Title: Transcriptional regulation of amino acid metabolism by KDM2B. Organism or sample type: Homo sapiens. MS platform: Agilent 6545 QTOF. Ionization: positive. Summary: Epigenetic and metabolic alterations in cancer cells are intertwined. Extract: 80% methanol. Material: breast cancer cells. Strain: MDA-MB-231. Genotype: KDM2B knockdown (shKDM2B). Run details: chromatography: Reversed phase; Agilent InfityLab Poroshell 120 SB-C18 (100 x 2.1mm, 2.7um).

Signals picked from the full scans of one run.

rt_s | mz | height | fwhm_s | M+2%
555 | 453.343 | 2.5e5 | 5 | -
555 | 213.159 | 1.6e5 | 21 | -
556 | 761.194 | 8.0e5 | 4 | 17
556 | 381.601 | 5.7e5 | 5 | -
556 | 426.169 | 3.7e5 | 6 | -
556 | 398.137 | 1.9e5 | 5 | -
557 | 313.208 | 9.8e5 | 5 | -
557 | 809.079 | 7.0e5 | 4 | -
557 | 114.091 | 3.1e5 | 28 | -
557 | 304.695 | 2.4e5 | 4 | -
557 | 288.195 | 2.4e5 | 10 | -
557 | 173.117 | 1.6e5 | 19 | -
558 | 745.714 | 3.9e5 | 4 | -
558 | 229.190 | 2.0e5 | 8 | -
558 | 169.086 | 2.5e5 | 10 | -
558 | 145.990 | 1.7e5 | 278 | -
559 | 103.076 | 1.1e6 | 142 | -
559 | 321.598 | 4.4e5 | 16 | -
559 | 222.206 | 3.4e5 | 4 | -
559 | 262.200 | 3.2e5 | 6 | -
559 | 155.118 | 2.3e5 | 14 | -
559 | 294.919 | 2.0e5 | 372 | -
560 | 642.188 | 1.0e6 | 8 | 11
560 | 290.597 | 1.5e5 | 9 | -
562 | 172.977 | 6.9e5 | 216 | -
562 | 515.168 | 5.5e5 | 6 | -
563 | 262.164 | 2.7e5 | 8 | -
563 | 355.220 | 1.5e5 | 4 | -
564 | 299.148 | 6.6e5 | 5 | -
564 | 316.175 | 5.2e5 | 6 | -
564 | 344.207 | 3.4e5 | 7 | -
564 | 180.101 | 1.4e5 | 16 | -
565 | 246.170 | 2.2e5 | 30 | -
565 | 101.096 | 4.0e5 | 33 | -
565 | 481.174 | 2.0e5 | 4 | -
565 | 356.115 | 1.6e5 | 4 | -
565 | 204.105 | 1.6e5 | 4 | -
566 | 503.268 | 2.9e5 | 4 | -
566 | 290.159 | 2.7e5 | 53 | -
566 | 607.308 | 2.6e5 | 4 | -
566 | 607.057 | 2.4e5 | 4 | -
566 | 504.913 | 1.5e5 | 4 | -
566 | 273.217 | 1.4e5 | 4 | -
567 | 632.570 | 6.8e5 | 4 | -
567 | 632.318 | 4.2e5 | 5 | -
567 | 228.159 | 3.6e5 | 6 | -
567 | 842.755 | 3.4e5 | 5 | -
567 | 247.201 | 2.6e5 | 7 | -
567 | 184.133 | 2.1e5 | 8 | -
567 | 809.074 | 1.6e5 | 5 | -
567 | 636.568 | 1.4e5 | 4 | -
567 | 169.133 | 4.5e5 | 17 | -
568 | 366.202 | 1.3e6 | 4 | 3
568 | 202.143 | 3.4e5 | 8 | -
569 | 702.697 | 1.4e6 | 4 | -
569 | 182.985 | 1.8e5 | 96 | -
570 | 280.175 | 4.9e5 | 5 | -
570 | 245.138 | 4.3e5 | 5 | -
570 | 227.127 | 2.4e5 | 25 | -
570 | 139.111 | 1.5e5 | 7 | -
570 | 331.107 | 1.4e5 | 4 | -
570 | 495.281 | 1.3e5 | 4 | -
571 | 135.080 | 6.3e5 | 6 | -
571 | 114.091 | 3.0e5 | 11 | -
571 | 251.185 | 2.2e5 | 10 | -
571 | 325.121 | 2.1e5 | 10 | -
571 | 292.175 | 1.8e5 | 36 | -
571 | 792.451 | 1.7e5 | 4 | -
572 | 91.039 | 3.0e5 | 68 | -
572 | 262.201 | 2.3e5 | 7 | -
572 | 335.222 | 1.3e6 | 5 | -
572 | 611.274 | 9.2e5 | 5 | -
572 | 652.411 | 4.5e5 | 5 | -
572 | 326.709 | 1.8e5 | 5 | -
573 | 295.941 | 9.3e5 | 9 | -
573 | 443.408 | 2.9e5 | 10 | -
573 | 619.271 | 1.8e5 | 4 | -
574 | 285.266 | 3.5e5 | 8 | -
574 | 242.174 | 1.4e5 | 5 | -
575 | 180.159 | 1.4e6 | 4 | -
575 | 381.111 | 7.2e5 | 5 | -
575 | 107.070 | 5.2e5 | 6 | -
575 | 252.197 | 4.2e5 | 4 | -
575 | 320.206 | 2.3e5 | 79 | -
575 | 711.387 | 1.9e5 | 4 | -
575 | 1103.599 | 1.8e5 | 6 | -
575 | 375.098 | 4.7e5 | 5 | -
575 | 398.173 | 2.4e5 | 5 | -
575 | 1103.850 | 1.9e5 | 5 | -
575 | 883.483 | 1.8e5 | 4 | -
575 | 883.283 | 1.8e5 | 4 | -
575 | 486.135 | 1.8e5 | 5 | -
575 | 883.079 | 1.7e5 | 5 | -
576 | 775.416 | 2.4e5 | 4 | -
576 | 581.815 | 2.2e5 | 4 | -
577 | 582.065 | 2.5e5 | 4 | -
577 | 161.096 | 2.9e5 | 6 | -
577 | 335.105 | 2.5e5 | 6 | -
577 | 316.211 | 2.2e5 | 17 | -
578 | 346.222 | 4.2e5 | 8 | -
578 | 377.233 | 1.7e5 | 6 | -
579 | 371.196 | 1.4e5 | 5 | -
580 | 282.133 | 1.1e6 | 4 | -
580 | 237.075 | 2.8e5 | 4 | -
580 | 662.880 | 2.5e5 | 5 | -
580 | 228.135 | 2.0e5 | 6 | -
580 | 211.132 | 1.3e5 | 70 | -
581 | 208.154 | 5.9e5 | 4 | -
581 | 290.196 | 3.5e5 | 18 | -
581 | 663.131 | 2.9e5 | 4 | -
581 | 418.279 | 1.4e5 | 13 | -
582 | 195.086 | 6.1e5 | 16 | -
582 | 290.597 | 3.2e5 | 8 | -
582 | 213.112 | 2.7e5 | 8 | -
582 | 876.883 | 1.7e5 | 6 | -
582 | 181.071 | 5.6e5 | 10 | -
582 | 163.060 | 4.8e5 | 9 | -
582 | 134.996 | 4.4e5 | 145 | -
582 | 218.138 | 2.4e5 | 6 | -
582 | 390.248 | 1.7e5 | 32 | -
583 | 174.127 | 4.1e5 | 351 | -
583 | 201.112 | 1.4e5 | 11 | -
584 | 360.238 | 3.3e5 | 14 | -
584 | 288.195 | 2.8e5 | 133 | -
584 | 513.147 | 2.1e5 | 4 | -
584 | 112.112 | 1.7e5 | 44 | -
585 | 179.063 | 1.4e6 | 216 | -
586 | 169.086 | 7.8e5 | 5 | -
586 | 113.060 | 3.8e5 | 7 | -
586 | 204.123 | 2.8e5 | 5 | -
587 | 232.154 | 7.0e5 | 6 | -
587 | 125.096 | 6.4e5 | 16 | -
587 | 117.102 | 5.3e5 | 90 | -
587 | 141.091 | 4.5e5 | 11 | -
587 | 89.079 | 3.3e5 | 497 | -
587 | 188.129 | 1.8e5 | 35 | -
587 | 893.479 | 1.2e6 | 6 | -
587 | 208.154 | 9.8e5 | 4 | -
587 | 357.235 | 9.6e5 | 5 | -
587 | 131.106 | 5.3e5 | 5 | -
587 | 258.169 | 4.2e5 | 6 | -
587 | 114.091 | 3.4e5 | 38 | -
587 | 246.206 | 2.9e5 | 7 | -
587 | 213.159 | 2.6e5 | 18 | -
587 | 93.070 | 2.4e5 | 9 | -
587 | 696.436 | 1.6e5 | 4 | -
587 | 107.086 | 1.6e5 | 31 | -
587 | 348.722 | 1.4e5 | 5 | -
588 | 303.227 | 2.0e5 | 5 | -
588 | 186.148 | 1.6e5 | 10 | -
589 | 151.112 | 5.5e5 | 8 | -
589 | 136.021 | 3.5e5 | 20 | -
589 | 887.875 | 2.2e5 | 4 | -
589 | 485.307 | 2.2e5 | 4 | -
589 | 235.169 | 1.8e5 | 128 | -
589 | 727.457 | 1.3e5 | 4 | -
590 | 256.154 | 4.4e5 | 5 | -
590 | 139.075 | 1.4e5 | 29 | -
591 | 211.096 | 6.3e5 | 5 | -
591 | 163.133 | 2.9e5 | 15 | -
592 | 374.063 | 1.6e5 | 44 | -
592 | 197.117 | 1.5e5 | 188 | -
592 | 309.228 | 6.7e5 | 5 | -
592 | 128.107 | 5.1e5 | 47 | -
592 | 404.263 | 2.9e5 | 23 | -
592 | 399.246 | 1.7e5 | 4 | -
592 | 418.243 | 1.4e5 | 156 | -
592 | 365.290 | 1.3e5 | 4 | -
593 | 260.185 | 6.2e5 | 10 | -
593 | 376.232 | 5.3e5 | 21 | -
593 | 215.127 | 5.0e5 | 11 | -
593 | 248.149 | 3.3e5 | 12 | -
593 | 348.201 | 2.8e5 | 15 | -
593 | 250.164 | 1.5e5 | 7 | -
594 | 555.286 | 5.7e5 | 4 | -
594 | 276.180 | 5.1e5 | 11 | -
594 | 229.143 | 2.3e5 | 8 | -
594 | 297.121 | 1.7e5 | 4 | -
594 | 868.137 | 9.5e5 | 5 | -
594 | 464.374 | 8.2e5 | 29 | 6
594 | 372.066 | 1.8e5 | 38 | -
595 | 86.097 | 2.2e5 | 8 | -
595 | 216.207 | 1.5e5 | 21 | -
596 | 518.261 | 3.5e5 | 4 | -
596 | 130.159 | 2.1e5 | 114 | -
596 | 478.388 | 1.5e5 | 32 | -
596 | 217.143 | 9.7e5 | 7 | -
596 | 189.112 | 5.7e5 | 7 | -
596 | 203.128 | 4.9e5 | 6 | -
596 | 185.117 | 2.1e5 | 3 | -
596 | 391.284 | 1.6e5 | 37 | -
596 | 234.169 | 1.5e5 | 6 | -
597 | 153.091 | 2.0e5 | 208 | -
597 | 162.990 | 1.4e5 | 8 | -
598 | 243.087 | 5.7e5 | 4 | -
598 | 296.084 | 3.9e5 | 4 | -
598 | 316.227 | 1.5e5 | 17 | -
599 | 290.159 | 3.1e5 | 12 | -
599 | 111.081 | 2.1e5 | 61 | -
599 | 388.232 | 1.7e5 | 91 | -
599 | 304.175 | 1.9e5 | 22 | -
599 | 183.101 | 1.7e5 | 56 | -
600 | 400.121 | 8.8e5 | 6 | -
600 | 377.045 | 7.7e5 | 5 | 4
600 | 486.006 | 1.9e5 | 5 | -
600 | 404.227 | 1.6e5 | 7 | -
601 | 379.248 | 6.2e5 | 5 | -
601 | 552.292 | 1.2e6 | 4 | -
601 | 827.932 | 3.0e5 | 4 | -
601 | 358.221 | 1.6e5 | 40 | -
601 | 658.412 | 1.5e5 | 4 | -
605 | 101.096 | 4.6e5 | 138 | -
605 | 234.206 | 3.2e5 | 4 | -
605 | 230.174 | 2.9e5 | 8 | -
605 | 195.137 | 2.8e5 | 20 | -
605 | 258.206 | 2.2e5 | 13 | -
605 | 213.148 | 1.9e5 | 5 | -
606 | 607.344 | 1.5e5 | 5 | -
608 | 190.143 | 3.4e5 | 6 | -
608 | 173.117 | 2.1e5 | 9 | -
609 | 478.107 | 5.2e5 | 5 | 8
609 | 297.090 | 1.5e5 | 5 | -
610 | 83.086 | 4.5e5 | 152 | -
611 | 425.785 | 5.5e5 | 4 | -
611 | 207.159 | 1.5e5 | 6 | -
611 | 652.332 | 4.2e5 | 4 | -
611 | 869.442 | 2.9e5 | 5 | -
611 | 452.202 | 2.0e5 | 5 | -
611 | 316.211 | 1.6e5 | 10 | -
612 | 652.585 | 5.8e5 | 4 | -
612 | 903.451 | 3.3e5 | 5 | -
612 | 180.101 | 1.5e5 | 90 | -
613 | 163.075 | 1.2e6 | 10 | -
613 | 334.222 | 5.8e5 | 7 | -
613 | 262.164 | 4.0e5 | 7 | -
613 | 781.749 | 3.2e5 | 5 | -
613 | 290.196 | 2.5e5 | 38 | -
613 | 450.170 | 2.0e5 | 5 | -
613 | 257.138 | 1.7e5 | 14 | -
613 | 241.143 | 1.5e5 | 16 | -
613 | 401.262 | 3.6e5 | 5 | -
613 | 200.164 | 2.6e5 | 3 | -
613 | 300.180 | 1.9e5 | 16 | -
613 | 882.417 | 1.3e5 | 3 | -
614 | 306.190 | 3.3e5 | 21 | -
614 | 325.121 | 1.6e5 | 4 | -
615 | 304.211 | 3.7e5 | 13 | -
615 | 486.135 | 2.3e5 | 4 | -
615 | 86.061 | 2.3e5 | 8 | -
615 | 374.217 | 2.1e5 | 61 | -
615 | 402.247 | 2.0e5 | 34 | -
615 | 465.223 | 1.6e5 | 4 | -
616 | 229.190 | 2.2e5 | 4 | -
617 | 200.184 | 1.8e5 | 8 | -
618 | 940.436 | 3.3e5 | 4 | -
618 | 214.191 | 1.7e5 | 10 | -
618 | 251.046 | 1.6e5 | 10 | -
618 | 241.203 | 5.5e5 | 5 | -
618 | 126.128 | 2.1e5 | 10 | -
618 | 340.259 | 1.8e5 | 4 | -
618 | 139.111 | 1.6e5 | 25 | -
618 | 206.211 | 1.3e5 | 3 | -
619 | 334.186 | 4.1e5 | 12 | -
619 | 143.143 | 3.5e5 | 4 | -
619 | 129.127 | 2.2e5 | 4 | -
619 | 161.153 | 1.5e5 | 4 | -
619 | 191.024 | 1.4e5 | 241 | -
622 | 362.217 | 4.6e5 | 18 | -
622 | 213.196 | 2.4e5 | 11 | -
622 | 86.097 | 2.2e5 | 9 | -
622 | 211.132 | 1.5e5 | 100 | -
623 | 454.109 | 2.0e5 | 5 | -
623 | 404.227 | 1.4e5 | 16 | -
623 | 812.650 | 1.4e5 | 5 | -
624 | 225.043 | 1.4e5 | 18 | -
625 | 91.039 | 2.7e5 | 14 | -
626 | 783.405 | 1.4e6 | 4 | -
626 | 392.227 | 3.4e5 | 18 | -
626 | 423.274 | 2.7e5 | 4 | -
626 | 189.112 | 2.1e5 | 7 | -
626 | 203.128 | 2.1e5 | 8 | -
626 | 271.237 | 1.9e5 | 8 | -
626 | 810.063 | 1.9e5 | 3 | -
626 | 456.126 | 1.0e6 | 5 | 8
626 | 177.148 | 3.9e5 | 5 | -
626 | 335.010 | 3.4e5 | 5 | -
626 | 420.259 | 3.4e5 | 4 | -
626 | 222.206 | 1.9e5 | 6 | -
628 | 264.144 | 3.1e5 | 6 | -
628 | 163.132 | 2.1e5 | 57 | -
628 | 185.117 | 1.7e5 | 10 | -
630 | 735.364 | 9.1e5 | 4 | -
630 | 304.175 | 1.7e5 | 10 | -
631 | 771.436 | 1.3e6 | 4 | -
631 | 394.208 | 3.3e5 | 4 | -
631 | 663.365 | 2.2e5 | 4 | -
631 | 86.061 | 2.1e5 | 11 | -
633 | 227.175 | 2.9e5 | 4 | -
634 | 448.289 | 2.7e5 | 5 | -
634 | 203.121 | 2.3e5 | 4 | -
634 | 994.788 | 1.4e5 | 4 | -
635 | 217.137 | 1.6e5 | 4 | -
635 | 274.201 | 1.4e5 | 18 | -
636 | 445.287 | 2.0e5 | 5 | -
636 | 334.222 | 1.6e5 | 7 | -
636 | 143.107 | 1.4e5 | 60 | -
637 | 260.185 | 3.5e5 | 5 | -
637 | 131.085 | 1.4e5 | 4 | -
638 | 304.211 | 2.9e5 | 16 | -
638 | 330.226 | 1.9e5 | 24 | -
639 | 139.075 | 1.6e5 | 14 | -
639 | 185.165 | 1.4e5 | 16 | -
640 | 689.352 | 1.0e6 | 4 | -
640 | 689.601 | 6.9e5 | 5 | -
640 | 242.175 | 6.3e5 | 4 | -
640 | 689.099 | 5.0e5 | 5 | -
640 | 918.466 | 3.6e5 | 5 | -
640 | 287.232 | 3.6e5 | 5 | -
640 | 248.185 | 1.6e5 | 7 | -
641 | 689.852 | 3.4e5 | 5 | -
641 | 177.148 | 3.3e5 | 6 | -
641 | 91.039 | 2.7e5 | 4 | -
641 | 222.206 | 1.7e5 | 6 | -
641 | 682.329 | 1.4e5 | 5 | -
642 | 201.148 | 1.5e5 | 6 | -
644 | 666.880 | 6.6e5 | 4 | -
644 | 494.223 | 2.5e5 | 4 | -
644 | 205.133 | 1.4e5 | 6 | -
645 | 353.047 | 1.4e5 | 6 | -
645 | 198.148 | 9.5e5 | 5 | -
645 | 153.127 | 1.7e5 | 4 | -
646 | 261.217 | 9.6e5 | 5 | -
646 | 183.149 | 3.7e5 | 7 | -
646 | 230.174 | 2.8e5 | 5 | -
647 | 456.126 | 1.1e6 | 5 | 7
647 | 690.883 | 5.7e5 | 4 | -
647 | 690.633 | 3.4e5 | 4 | -
647 | 91.057 | 3.2e5 | 11 | -
647 | 737.882 | 2.9e5 | 4 | -
647 | 467.301 | 1.8e5 | 4 | -
647 | 691.384 | 1.8e5 | 5 | -
647 | 920.509 | 1.7e5 | 5 | -
648 | 322.186 | 4.9e5 | 6 | -
648 | 160.005 | 3.8e5 | 121 | -
648 | 277.128 | 2.6e5 | 4 | -
648 | 334.186 | 2.3e5 | 11 | -
648 | 294.154 | 1.7e5 | 4 | -
648 | 396.802 | 1.4e5 | 5 | -
649 | 350.217 | 4.3e5 | 7 | -
650 | 255.170 | 1.5e5 | 4 | -
651 | 819.482 | 2.4e5 | 5 | -
652 | 472.231 | 4.3e5 | 5 | -
652 | 147.138 | 1.9e5 | 62 | -
653 | 153.127 | 1.5e5 | 7 | -
654 | 316.211 | 1.8e5 | 28 | -
654 | 344.243 | 1.6e5 | 16 | -
655 | 864.486 | 2.4e5 | 5 | -
655 | 189.112 | 1.8e5 | 6 | -
655 | 111.081 | 1.8e5 | 80 | -
655 | 213.196 | 1.4e6 | 8 | -
655 | 200.164 | 3.3e5 | 6 | -
655 | 145.049 | 1.4e5 | 94 | -
655 | 974.989 | 1.4e5 | 4 | -
656 | 478.108 | 9.3e5 | 5 | 8
656 | 297.090 | 5.1e5 | 5 | -
656 | 340.222 | 4.8e5 | 4 | -
656 | 501.183 | 2.2e5 | 4 | -
656 | 510.044 | 2.2e5 | 4 | 24
656 | 489.315 | 1.5e5 | 4 | -
656 | 472.120 | 1.4e5 | 5 | -
657 | 352.132 | 7.4e5 | 5 | -
657 | 528.180 | 1.9e5 | 5 | -
657 | 823.434 | 1.8e5 | 4 | -
657 | 357.087 | 1.6e5 | 4 | -
657 | 372.239 | 1.4e5 | 9 | -
658 | 91.039 | 3.0e5 | 14 | -
658 | 425.137 | 2.6e5 | 5 | -
658 | 404.263 | 2.4e5 | 24 | -
659 | 264.104 | 1.1e6 | 6 | 4
659 | 251.073 | 1.6e5 | 6 | -
660 | 114.091 | 2.9e5 | 86 | -
660 | 364.233 | 1.8e5 | 18 | -
660 | 162.989 | 1.5e5 | 16 | -
661 | 316.227 | 1.4e5 | 4 | -
662 | 342.263 | 1.5e5 | 4 | -
663 | 220.154 | 3.6e5 | 6 | -
663 | 231.159 | 2.0e5 | 5 | -
665 | 663.609 | 7.8e5 | 6 | -
665 | 884.477 | 7.1e5 | 5 | -
665 | 185.153 | 4.3e5 | 6 | -
665 | 233.117 | 2.6e5 | 5 | -
665 | 230.211 | 1.8e5 | 6 | -
665 | 663.860 | 1.1e6 | 6 | -
665 | 167.143 | 3.3e5 | 6 | -
665 | 227.127 | 3.1e5 | 9 | -
665 | 144.138 | 2.0e5 | 3 | -
666 | 117.091 | 1.1e6 | 59 | -
666 | 202.180 | 6.8e5 | 5 | -
666 | 425.136 | 3.1e5 | 4 | -
666 | 127.039 | 2.2e5 | 70 | -
